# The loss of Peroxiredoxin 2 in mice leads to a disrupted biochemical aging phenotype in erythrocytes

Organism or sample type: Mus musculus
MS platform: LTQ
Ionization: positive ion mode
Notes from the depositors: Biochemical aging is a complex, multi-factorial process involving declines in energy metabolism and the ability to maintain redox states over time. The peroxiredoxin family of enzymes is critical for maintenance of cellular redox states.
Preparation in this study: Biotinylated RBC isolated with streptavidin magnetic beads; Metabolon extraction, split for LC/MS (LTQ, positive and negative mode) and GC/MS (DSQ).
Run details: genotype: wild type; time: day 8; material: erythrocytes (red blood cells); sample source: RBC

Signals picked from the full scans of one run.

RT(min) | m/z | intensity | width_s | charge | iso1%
4.64 | 619.3 | 1.1e4 | 2 | - | -
4.64 | 816.4 | 7.6e3 | 2 | - | -
4.64 | 632.2 | 6.8e3 | 3 | - | -
4.65 | 207.0 | 4.1e4 | 26 | - | -
4.65 | 624.1 | 1.8e4 | 2 | 1 | 24
4.65 | 357.2 | 1.3e4 | 3 | - | -
4.65 | 352.2 | 1.2e4 | 5 | - | -
4.65 | 276.1 | 1.1e4 | 8 | - | -
4.65 | 363.2 | 7.1e3 | 7 | - | -
4.65 | 629.9 | 6.9e3 | 4 | - | -
4.65 | 638.9 | 4.0e4 | 2 | - | -
4.65 | 634.9 | 1.5e4 | 2 | 1 | 44
4.65 | 453.2 | 9.7e3 | 3 | - | -
4.67 | 650.1 | 4.0e4 | 2 | 1 | 50
4.67 | 646.2 | 2.1e4 | 3 | - | -
4.67 | 652.2 | 1.4e4 | 2 | - | -
4.67 | 653.3 | 1.0e4 | 2 | - | -
4.67 | 444.1 | 7.1e3 | 5 | - | -
4.67 | 241.1 | 3.6e4 | 3 | - | -
4.67 | 240.0 | 3.6e4 | 3 | - | -
4.67 | 662.2 | 1.8e4 | 3 | - | -
4.67 | 296.2 | 1.4e4 | 4 | - | -
4.67 | 657.6 | 1.4e4 | 3 | - | -
4.67 | 656.5 | 1.3e4 | 1 | - | -
4.67 | 238.2 | 1.1e4 | 10 | - | -
4.67 | 610.2 | 9.7e3 | 3 | - | -
4.67 | 647.6 | 8.4e3 | 3 | - | -
4.67 | 523.2 | 8.3e3 | 6 | - | -
4.67 | 648.4 | 7.4e3 | 3 | - | -
4.68 | 245.1 | 5.9e4 | 2 | - | -
4.68 | 672.1 | 4.4e4 | 1 | 1 | 42
4.68 | 177.0 | 4.1e4 | 91 | - | -
4.68 | 668.0 | 2.9e4 | 1 | - | -
4.68 | 242.1 | 2.7e4 | 3 | - | -
4.68 | 663.3 | 1.2e4 | 3 | 1 | 62
4.68 | 542.1 | 1.2e4 | 3 | - | -
4.68 | 379.2 | 1.1e4 | 4 | - | -
4.68 | 537.6 | 9.5e3 | 3 | - | -
4.68 | 320.2 | 8.9e3 | 9 | - | -
4.68 | 534.1 | 8.1e3 | 3 | - | -
4.68 | 375.3 | 7.2e3 | 4 | - | -
4.68 | 361.1 | 6.9e3 | 3 | - | -
4.69 | 679.1 | 2.6e4 | 2 | 1 | 24
4.69 | 251.1 | 1.8e4 | 73 | - | -
4.69 | 674.0 | 1.7e4 | 2 | - | -
4.69 | 550.1 | 1.5e4 | 3 | - | -
4.69 | 541.3 | 1.2e4 | 2 | - | -
4.69 | 416.2 | 1.1e4 | 10 | - | -
4.69 | 435.5 | 1.1e4 | 3 | - | -
4.69 | 527.6 | 1.1e4 | 3 | - | -
4.69 | 406.2 | 9.8e3 | 5 | - | -
4.69 | 836.4 | 9.1e3 | 3 | - | -
4.69 | 370.3 | 7.3e3 | 6 | - | -
4.70 | 683.0 | 4.3e4 | 2 | 1 | 45
4.70 | 550.8 | 2.5e4 | 1 | - | -
4.70 | 404.1 | 2.3e4 | 2 | - | -
4.70 | 686.0 | 2.0e4 | 2 | - | -
4.70 | 409.0 | 1.7e4 | 13 | - | -
4.70 | 670.1 | 1.6e4 | 2 | - | -
4.70 | 665.8 | 1.4e4 | 2 | - | -
4.70 | 557.1 | 1.3e4 | 2 | - | -
4.70 | 694.0 | 4.5e4 | 2 | 1 | 50
4.70 | 560.0 | 3.4e4 | 2 | - | -
4.70 | 410.3 | 2.4e4 | 5 | - | -
4.70 | 685.2 | 1.9e4 | 2 | - | -
4.70 | 555.5 | 1.4e4 | 2 | - | -
4.70 | 692.1 | 1.4e4 | 2 | 1 | 37
4.70 | 678.2 | 1.0e4 | 2 | - | -
4.70 | 681.8 | 9.6e3 | 3 | - | -
4.70 | 462.1 | 9.0e3 | 5 | - | -
4.70 | 805.5 | 7.1e3 | 8 | - | -
4.70 | 691.3 | 6.8e3 | 4 | - | -
4.71 | 315.1 | 4.7e4 | 2 | - | -
4.71 | 700.9 | 3.1e4 | 2 | - | -
4.71 | 343.2 | 1.6e4 | 4 | - | -
4.71 | 340.3 | 1.6e4 | 6 | - | -
4.71 | 275.2 | 1.0e4 | 14 | - | -
4.71 | 461.2 | 9.8e3 | 3 | - | -
4.71 | 921.2 | 7.4e3 | 2 | - | -
4.72 | 569.7 | 3.2e4 | 2 | 1 | 33
4.72 | 216.1 | 2.9e4 | 12 | - | -
4.72 | 566.3 | 2.4e4 | 2 | - | -
4.72 | 581.8 | 2.1e4 | 3 | - | -
4.72 | 407.5 | 2.0e4 | 15 | - | -
4.72 | 703.0 | 1.8e4 | 2 | 1 | 72
4.72 | 711.8 | 1.8e4 | 3 | - | -
4.72 | 564.2 | 1.6e4 | 2 | - | -
4.72 | 562.9 | 1.6e4 | 3 | - | -
4.72 | 718.5 | 1.5e4 | 3 | 1 | 50
4.72 | 423.0 | 1.4e4 | 3 | - | -
4.72 | 293.2 | 1.2e4 | 9 | - | -
4.72 | 449.4 | 8.8e3 | 3 | - | -
4.72 | 376.3 | 7.1e3 | 6 | - | -
4.72 | 450.3 | 7.0e3 | 5 | - | -
4.73 | 548.2 | 4.7e4 | 3 | - | -
4.73 | 578.3 | 4.1e4 | 3 | 1 | 45
4.73 | 445.3 | 3.7e4 | 3 | 1 | 27
4.73 | 573.2 | 2.7e4 | 2 | - | -
4.73 | 385.3 | 1.7e4 | 13 | - | -
4.73 | 439.4 | 1.3e4 | 8 | - | -
